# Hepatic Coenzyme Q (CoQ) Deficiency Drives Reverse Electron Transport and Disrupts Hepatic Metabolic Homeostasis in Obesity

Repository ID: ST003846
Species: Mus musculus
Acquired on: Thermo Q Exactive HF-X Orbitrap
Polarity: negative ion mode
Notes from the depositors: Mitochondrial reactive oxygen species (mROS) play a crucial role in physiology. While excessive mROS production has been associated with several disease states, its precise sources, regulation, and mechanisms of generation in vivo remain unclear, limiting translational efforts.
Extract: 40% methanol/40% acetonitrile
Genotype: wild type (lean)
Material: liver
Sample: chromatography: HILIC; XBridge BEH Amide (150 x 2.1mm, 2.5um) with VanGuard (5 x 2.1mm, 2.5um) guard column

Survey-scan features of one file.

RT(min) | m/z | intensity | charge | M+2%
6.08 | 396.983 | 5.1e4 | 1 | -
6.08 | 157.872 | 3.8e4 | - | -
6.08 | 144.067 | 3.4e4 | - | -
6.08 | 95.980 | 3.4e4 | - | -
6.08 | 144.976 | 3.2e4 | - | -
6.08 | 158.996 | 3.1e4 | - | -
6.08 | 354.973 | 2.9e4 | - | -
6.08 | 116.960 | 2.5e4 | - | -
6.08 | 278.987 | 2.5e4 | - | -
6.08 | 376.964 | 2.4e4 | - | -
6.08 | 318.922 | 2.3e4 | - | -
6.08 | 360.932 | 2.3e4 | - | -
6.08 | 196.984 | 2.2e4 | - | -
6.08 | 478.987 | 2.0e4 | - | -
6.08 | 175.996 | 1.9e4 | - | -
6.08 | 187.098 | 1.9e4 | - | -
6.08 | 220.887 | 1.8e4 | - | -
6.10 | 100.986 | 2.8e4 | - | -
6.13 | 220.945 | 3.5e4 | - | -
6.13 | 227.794 | 2.7e4 | - | -
6.13 | 180.943 | 1.8e4 | - | -
6.15 | 194.906 | 1.7e5 | - | -
6.15 | 374.993 | 6.8e4 | - | -
6.15 | 178.816 | 5.8e4 | - | -
6.15 | 176.818 | 4.1e4 | - | -
6.15 | 205.990 | 4.0e4 | - | -
6.15 | 344.958 | 2.5e4 | - | -
6.15 | 195.906 | 2.5e4 | - | -
6.15 | 134.894 | 2.3e4 | - | -
6.15 | 96.977 | 2.3e4 | - | -
6.15 | 322.967 | 2.0e4 | - | -
6.15 | 302.948 | 1.9e4 | - | -
6.15 | 456.996 | 1.8e4 | - | -
6.17 | 239.014 | 4.5e4 | - | -
6.17 | 288.076 | 4.1e4 | - | -
6.17 | 281.978 | 3.6e4 | - | -
6.17 | 266.002 | 3.6e4 | - | -
6.17 | 148.005 | 3.2e4 | - | -
6.17 | 348.005 | 1.9e4 | - | -
6.20 | 150.034 | 4.5e4 | - | -
6.20 | 128.036 | 3.0e4 | - | -
6.20 | 165.019 | 2.7e4 | - | -
6.22 | 247.843 | 2.1e5 | - | -
6.22 | 245.845 | 2.0e5 | - | -
6.22 | 212.066 | 1.8e5 | - | -
6.22 | 176.949 | 1.4e5 | - | -
6.22 | 230.766 | 1.3e5 | - | -
6.22 | 178.945 | 1.2e5 | - | -
6.22 | 131.035 | 1.2e5 | 1 | -
6.22 | 129.020 | 1.0e5 | - | -
6.22 | 147.030 | 9.4e4 | - | -
6.22 | 76.970 | 9.2e4 | - | -
6.22 | 87.009 | 7.0e4 | - | -
6.22 | 249.841 | 6.8e4 | - | -
6.22 | 152.044 | 6.8e4 | - | -
6.22 | 158.993 | 5.3e4 | - | -
6.22 | 132.982 | 4.9e4 | - | -
6.22 | 99.972 | 4.6e4 | - | -
6.22 | 288.052 | 4.1e4 | - | -
6.22 | 145.051 | 3.5e4 | - | -
6.22 | 99.926 | 3.2e4 | - | -
6.22 | 100.969 | 3.1e4 | - | -
6.22 | 234.047 | 2.9e4 | - | -
6.22 | 236.953 | 2.9e4 | - | -
6.22 | 238.912 | 2.7e4 | - | -
6.22 | 228.039 | 2.3e4 | - | -
6.22 | 142.999 | 2.1e4 | - | -
6.22 | 100.968 | 2.0e4 | - | -
6.22 | 180.941 | 1.8e4 | - | -
6.22 | 370.055 | 1.8e4 | - | -
6.24 | 78.966 | 4.9e4 | - | -
6.24 | 204.971 | 3.2e4 | - | -
6.24 | 281.108 | 2.1e4 | - | -
6.24 | 270.943 | 1.8e4 | - | -
6.26 | 114.920 | 1.6e5 | - | -
6.26 | 160.908 | 1.4e5 | - | -
6.26 | 141.047 | 1.3e5 | - | -
6.26 | 140.985 | 8.2e4 | - | -
6.28 | 171.028 | 1.0e5 | - | -
6.28 | 120.017 | 9.9e4 | - | -
6.28 | 221.031 | 8.0e4 | - | -
6.28 | 313.104 | 4.9e4 | - | -
6.28 | 94.975 | 4.8e4 | - | -
6.28 | 450.980 | 3.7e4 | - | -
6.28 | 598.955 | 2.5e4 | - | -
6.28 | 486.974 | 2.3e4 | - | -
6.30 | 320.997 | 2.1e5 | - | -
6.30 | 403.000 | 2.0e5 | - | -
6.30 | 821.005 | 1.5e5 | - | -
6.30 | 567.007 | 1.3e5 | - | -
6.30 | 328.985 | 1.2e5 | - | -
6.30 | 291.008 | 1.1e5 | - | -
6.30 | 627.019 | 1.1e5 | - | -
6.30 | 155.033 | 1.1e5 | - | -
6.30 | 92.977 | 1.1e5 | - | -
6.30 | 141.432 | 1.0e5 | - | -
6.30 | 140.604 | 9.8e4 | 3 | -
6.30 | 122.022 | 9.8e4 | - | -
6.30 | 593.021 | 9.7e4 | - | -
6.30 | 903.009 | 9.4e4 | - | -
6.30 | 649.010 | 8.8e4 | - | -
6.30 | 591.025 | 8.4e4 | - | -
6.30 | 327.047 | 6.9e4 | - | -
6.30 | 201.020 | 6.3e4 | - | -
6.30 | 697.998 | 5.1e4 | - | -
6.30 | 209.005 | 4.0e4 | - | -
6.30 | 532.983 | 3.9e4 | - | -
6.30 | 778.993 | 3.2e4 | - | -
6.30 | 140.311 | 2.9e4 | - | -
6.30 | 587.003 | 2.9e4 | - | -
6.30 | 302.999 | 2.8e4 | - | -
6.30 | 215.015 | 2.7e4 | - | -
6.30 | 732.984 | 2.6e4 | - | -
6.30 | 113.994 | 2.3e4 | - | -
6.30 | 317.977 | 1.9e4 | - | -
6.30 | 140.154 | 1.9e4 | - | -
6.30 | 442.993 | 1.8e4 | - | -
6.32 | 485.003 | 1.9e5 | - | -
6.32 | 545.015 | 1.6e5 | - | -
6.32 | 138.966 | 1.1e5 | - | -
6.32 | 373.011 | 1.1e5 | - | -
6.32 | 675.025 | 7.6e4 | - | -
6.32 | 388.022 | 7.3e4 | - | -
6.32 | 614.987 | 5.5e4 | - | -
6.32 | 421.002 | 5.0e4 | - | -
6.32 | 143.991 | 4.9e4 | - | -
6.32 | 267.091 | 4.3e4 | - | -
6.32 | 650.980 | 4.1e4 | - | -
6.32 | 680.960 | 3.5e4 | - | -
6.32 | 505.001 | 3.3e4 | - | -
6.32 | 696.991 | 3.3e4 | - | -
6.32 | 141.727 | 3.0e4 | - | -
6.32 | 422.998 | 2.9e4 | - | -
6.32 | 762.963 | 2.9e4 | - | -
6.32 | 283.029 | 2.8e4 | - | -
6.32 | 568.977 | 2.5e4 | - | -
6.32 | 503.005 | 2.3e4 | - | -
6.34 | 265.075 | 7.5e4 | - | -
6.34 | 417.322 | 6.4e4 | - | -
6.34 | 166.984 | 3.4e4 | - | -
6.34 | 142.012 | 2.8e4 | - | -
6.34 | 157.087 | 2.7e4 | - | -
6.34 | 360.990 | 2.1e4 | - | -
6.34 | 203.023 | 1.8e4 | - | -
6.36 | 196.995 | 1.4e5 | - | -
6.36 | 105.955 | 9.2e4 | - | -
6.36 | 140.957 | 4.8e4 | - | -
6.36 | 204.968 | 2.1e4 | - | -
6.36 | 126.905 | 1.9e4 | - | -
6.39 | 160.908 | 1.8e5 | - | -
6.39 | 116.918 | 1.0e5 | - | -
6.39 | 173.958 | 7.5e4 | - | -
6.39 | 252.047 | 6.2e4 | - | -
6.39 | 276.870 | 5.6e4 | - | -
6.39 | 232.925 | 5.4e4 | - | -
6.39 | 232.979 | 5.1e4 | - | -
6.39 | 274.872 | 4.9e4 | - | -
6.39 | 194.875 | 4.2e4 | - | -
6.39 | 97.976 | 4.1e4 | - | -
6.39 | 292.039 | 3.0e4 | - | -
6.39 | 262.006 | 2.6e4 | - | -
6.39 | 374.043 | 2.5e4 | - | -
6.39 | 155.947 | 2.1e4 | - | -
6.39 | 358.011 | 2.0e4 | - | -
6.39 | 186.923 | 2.0e4 | - | -
6.39 | 440.014 | 1.9e4 | - | -
6.41 | 180.924 | 1.2e5 | 1 | -
6.41 | 199.070 | 1.2e5 | - | -
6.41 | 137.918 | 1.0e5 | - | -
6.41 | 114.902 | 9.1e4 | - | -
6.41 | 128.033 | 6.9e4 | - | -
6.41 | 178.816 | 5.9e4 | - | -
6.41 | 176.818 | 4.5e4 | - | -
6.41 | 159.887 | 3.6e4 | - | -
6.41 | 210.036 | 3.4e4 | - | -
6.41 | 410.036 | 2.6e4 | - | -
6.41 | 209.984 | 2.3e4 | - | -
6.41 | 186.018 | 2.0e4 | - | -
6.41 | 111.009 | 1.9e4 | - | -
6.43 | 191.020 | 2.0e5 | 1 | -
6.43 | 147.030 | 1.8e5 | - | -
6.43 | 269.890 | 1.8e5 | - | -
6.43 | 129.020 | 1.7e5 | 1 | -
6.43 | 143.916 | 1.5e5 | - | -
6.43 | 246.030 | 1.3e5 | - | -
6.43 | 87.009 | 1.1e5 | - | -
6.43 | 179.056 | 1.1e5 | - | -
6.43 | 145.014 | 9.4e4 | - | -
6.43 | 99.926 | 6.3e4 | - | -
6.43 | 328.033 | 5.5e4 | - | -
6.43 | 239.970 | 5.2e4 | - | -
6.43 | 302.122 | 4.6e4 | - | -
6.43 | 144.007 | 4.1e4 | - | -
6.43 | 116.900 | 4.0e4 | - | -
6.43 | 181.917 | 3.7e4 | - | -
6.43 | 183.028 | 3.3e4 | - | -
6.43 | 144.976 | 2.9e4 | - | -
6.43 | 155.046 | 2.9e4 | - | -
6.43 | 163.025 | 2.6e4 | - | -
6.43 | 116.899 | 2.6e4 | - | -
6.43 | 216.945 | 2.0e4 | - | -
6.43 | 204.019 | 2.0e4 | - | -
6.46 | 236.759 | 1.8e5 | - | -
6.46 | 238.757 | 3.8e4 | - | -
6.46 | 227.794 | 2.7e4 | - | -
6.48 | 159.078 | 2.2e4 | - | -
6.50 | 180.943 | 2.6e4 | - | -
6.56 | 204.971 | 1.3e5 | - | -
6.58 | 116.072 | 1.5e5 | - | -
6.58 | 338.999 | 7.1e4 | - | -
6.58 | 374.993 | 5.3e4 | - | -
6.58 | 82.030 | 5.1e4 | - | -
6.58 | 127.051 | 4.2e4 | - | -
6.58 | 116.973 | 4.1e4 | - | -
6.58 | 182.922 | 3.6e4 | - | -
6.58 | 404.971 | 3.6e4 | - | -
6.58 | 236.953 | 3.0e4 | - | -
6.58 | 259.130 | 2.3e4 | - | -
6.60 | 256.996 | 1.0e5 | 1 | -
6.60 | 195.906 | 3.4e4 | - | -
6.60 | 262.955 | 3.3e4 | - | -
6.60 | 132.067 | 2.5e4 | - | -
6.60 | 444.963 | 2.3e4 | - | -
6.60 | 114.934 | 2.0e4 | - | -
6.62 | 181.917 | 3.4e4 | - | -
6.64 | 177.041 | 7.6e4 | - | -
6.64 | 195.100 | 3.1e4 | - | -
6.66 | 193.036 | 1.1e5 | - | -
6.66 | 195.001 | 5.3e4 | - | -
6.66 | 212.054 | 4.6e4 | - | -
6.66 | 117.929 | 4.2e4 | - | -
6.69 | 115.004 | 9.9e4 | - | -
6.69 | 267.109 | 3.9e4 | - | -
6.71 | 158.939 | 3.9e4 | - | -
6.71 | 182.921 | 1.8e4 | - | -
6.73 | 75.009 | 2.5e4 | - | -
6.76 | 277.974 | 7.4e4 | - | -
6.76 | 428.932 | 2.8e4 | - | -
6.76 | 302.948 | 2.1e4 | - | -
6.78 | 195.100 | 1.5e5 | - | -
6.78 | 90.971 | 6.3e4 | - | -
6.78 | 173.093 | 5.5e4 | - | -
6.78 | 122.022 | 3.1e4 | - | -
6.78 | 140.986 | 3.1e4 | - | -
6.78 | 526.966 | 2.0e4 | - | -
6.78 | 397.004 | 1.9e4 | - | -
6.80 | 299.036 | 1.2e5 | 1 | -
6.80 | 366.080 | 1.1e5 | - | -
6.80 | 359.057 | 7.2e4 | - | -
6.80 | 321.018 | 5.0e4 | - | -
6.80 | 322.997 | 3.8e4 | - | -
6.80 | 293.019 | 3.8e4 | - | -
6.80 | 375.022 | 3.5e4 | - | -
6.80 | 381.039 | 2.4e4 | - | -
6.80 | 315.001 | 2.1e4 | - | -
6.80 | 435.073 | 2.0e4 | - | -
6.80 | 316.994 | 1.9e4 | - | -
6.80 | 405.001 | 1.9e4 | - | -
6.80 | 371.012 | 1.9e4 | - | -
6.82 | 391.110 | 8.3e4 | - | -
6.82 | 353.041 | 4.4e4 | - | -
6.82 | 243.049 | 4.1e4 | - | -
6.82 | 194.379 | 4.0e4 | - | -
6.82 | 223.043 | 2.3e4 | - | -
6.82 | 279.034 | 2.2e4 | - | -
6.85 | 456.021 | 6.3e4 | 1 | -
6.85 | 432.975 | 3.2e4 | - | -
6.85 | 434.971 | 2.6e4 | - | -
6.85 | 195.427 | 2.4e4 | - | -
6.85 | 368.063 | 2.2e4 | - | -
6.85 | 375.004 | 2.2e4 | - | -
6.85 | 194.800 | 2.2e4 | - | -
6.85 | 237.007 | 2.2e4 | - | -
6.85 | 194.677 | 2.1e4 | - | -
6.85 | 403.021 | 2.0e4 | - | -
6.87 | 450.985 | 2.1e5 | 1 | 61
6.87 | 483.133 | 9.2e4 | - | -
6.87 | 373.008 | 6.9e4 | - | -
6.87 | 423.112 | 6.7e4 | - | -
6.87 | 276.875 | 4.2e4 | - | -
6.87 | 290.020 | 3.2e4 | - | -
6.87 | 505.115 | 3.0e4 | - | -
6.87 | 166.018 | 2.6e4 | - | -
6.87 | 75.009 | 2.6e4 | - | -
6.87 | 196.902 | 2.4e4 | - | -
6.87 | 414.964 | 2.4e4 | - | -
6.87 | 200.893 | 2.2e4 | - | -
6.87 | 493.032 | 2.2e4 | - | -
6.89 | 195.101 | 1.4e5 | 1 | -
6.89 | 195.149 | 4.7e4 | - | -
6.89 | 159.030 | 2.6e4 | - | -
6.89 | 445.094 | 2.4e4 | - | -
6.89 | 369.016 | 2.3e4 | - | -
6.89 | 404.105 | 2.2e4 | - | -
6.92 | 195.083 | 1.9e4 | - | -
6.94 | 187.098 | 1.0e5 | - | -
6.94 | 118.051 | 6.4e4 | - | -
6.94 | 190.004 | 3.0e4 | - | -
6.94 | 448.990 | 2.8e4 | - | -
6.96 | 114.902 | 1.5e5 | - | -
6.96 | 171.039 | 1.0e5 | - | -
6.96 | 232.014 | 8.3e4 | - | -
6.96 | 171.923 | 5.8e4 | - | -
6.96 | 114.017 | 5.5e4 | - | -
6.96 | 296.945 | 4.4e4 | - | -
6.96 | 153.933 | 4.0e4 | - | -
6.96 | 204.913 | 4.0e4 | - | -
6.96 | 280.029 | 3.6e4 | - | -
6.96 | 249.987 | 3.3e4 | - | -
6.96 | 182.922 | 3.1e4 | - | -
6.96 | 244.906 | 2.6e4 | - | -
6.96 | 134.046 | 2.5e4 | - | -
6.96 | 195.203 | 2.5e4 | - | -
6.96 | 173.922 | 2.2e4 | - | -
6.96 | 195.010 | 2.2e4 | - | -
6.96 | 134.894 | 2.1e4 | - | -
6.96 | 158.007 | 2.0e4 | - | -
6.96 | 196.020 | 2.0e4 | - | -
6.96 | 197.966 | 2.0e4 | - | -
6.96 | 338.774 | 1.9e4 | - | -
6.96 | 209.030 | 1.8e4 | - | -
6.96 | 314.017 | 1.8e4 | - | -
6.98 | 138.860 | 1.8e5 | - | -
6.98 | 246.981 | 1.7e5 | - | -
6.98 | 76.970 | 1.5e5 | - | -
6.98 | 286.974 | 1.0e5 | - | -
6.98 | 165.020 | 9.9e4 | - | -
6.98 | 116.899 | 5.0e4 | - | -
6.98 | 262.910 | 4.9e4 | - | -
6.98 | 181.917 | 4.4e4 | - | -
6.98 | 220.945 | 3.8e4 | - | -
6.98 | 368.977 | 3.5e4 | - | -
6.98 | 216.796 | 1.9e4 | - | -
6.98 | 326.909 | 1.9e4 | - | -
7.00 | 102.056 | 3.0e4 | - | -
7.03 | 176.984 | 7.1e4 | - | -
7.03 | 195.100 | 5.8e4 | - | -
7.03 | 144.976 | 2.6e4 | - | -
7.03 | 282.954 | 1.8e4 | - | -
7.05 | 172.019 | 5.3e4 | - | -
7.05 | 224.023 | 3.5e4 | - | -
7.07 | 337.078 | 6.7e4 | - | -
7.07 | 259.087 | 3.2e4 | - | -
7.07 | 131.046 | 2.8e4 | - | -
7.07 | 156.024 | 2.4e4 | - | -
7.10 | 154.948 | 1.9e5 | - | -
7.10 | 179.945 | 1.9e5 | - | -
7.10 | 100.968 | 1.9e5 | - | -
7.10 | 294.942 | 1.8e5 | - | -
7.10 | 156.943 | 1.6e5 | - | -
7.10 | 194.906 | 1.6e5 | - | -
7.10 | 158.939 | 1.4e5 | - | -
7.10 | 99.972 | 1.4e5 | - | -
7.10 | 270.943 | 1.4e5 | - | -
7.10 | 298.933 | 1.4e5 | - | -
7.10 | 258.918 | 1.4e5 | - | -
7.10 | 242.903 | 1.2e5 | - | -
7.10 | 298.879 | 1.2e5 | - | -
7.10 | 188.940 | 1.2e5 | - | -
7.10 | 260.914 | 1.1e5 | - | -
7.10 | 228.932 | 1.0e5 | - | -
7.10 | 314.893 | 9.0e4 | - | -
7.10 | 380.847 | 8.3e4 | 1 | 47
7.10 | 310.935 | 7.7e4 | - | -
7.10 | 322.877 | 7.6e4 | - | -
7.10 | 182.938 | 7.5e4 | - | -
7.10 | 100.986 | 7.3e4 | - | -
7.10 | 145.051 | 7.2e4 | - | -
7.10 | 300.874 | 7.2e4 | - | -
7.10 | 322.967 | 6.1e4 | - | -
7.10 | 232.925 | 5.8e4 | - | -
7.10 | 296.883 | 4.9e4 | 1 | -
7.10 | 160.934 | 4.8e4 | - | -
7.10 | 312.898 | 4.6e4 | - | -
7.10 | 262.948 | 4.2e4 | - | -
7.10 | 376.907 | 4.1e4 | - | -
7.10 | 295.941 | 3.7e4 | - | -
7.10 | 286.917 | 3.2e4 | - | -
7.10 | 340.926 | 2.7e4 | - | -
7.10 | 258.957 | 2.5e4 | - | -
7.10 | 254.927 | 2.3e4 | - | -
7.10 | 458.910 | 2.3e4 | - | -
7.10 | 342.921 | 2.3e4 | - | -
7.10 | 206.950 | 2.2e4 | - | -
7.10 | 140.033 | 2.1e4 | - | -
7.10 | 292.946 | 2.0e4 | - | -
7.10 | 155.947 | 1.8e4 | - | -
7.12 | 237.916 | 2.0e5 | - | -
7.12 | 177.949 | 1.6e5 | - | -
7.12 | 253.057 | 1.5e5 | - | -
7.12 | 162.960 | 1.3e5 | - | -
7.12 | 376.856 | 1.3e5 | 1 | 102
7.12 | 241.907 | 1.2e5 | - | -
7.12 | 181.940 | 1.0e5 | - | -
7.12 | 260.952 | 9.5e4 | - | -
7.12 | 145.014 | 8.4e4 | - | -
7.12 | 176.984 | 8.1e4 | - | -
7.12 | 200.986 | 7.6e4 | - | -
7.12 | 374.860 | 6.4e4 | - | -
7.12 | 235.920 | 6.4e4 | - | -
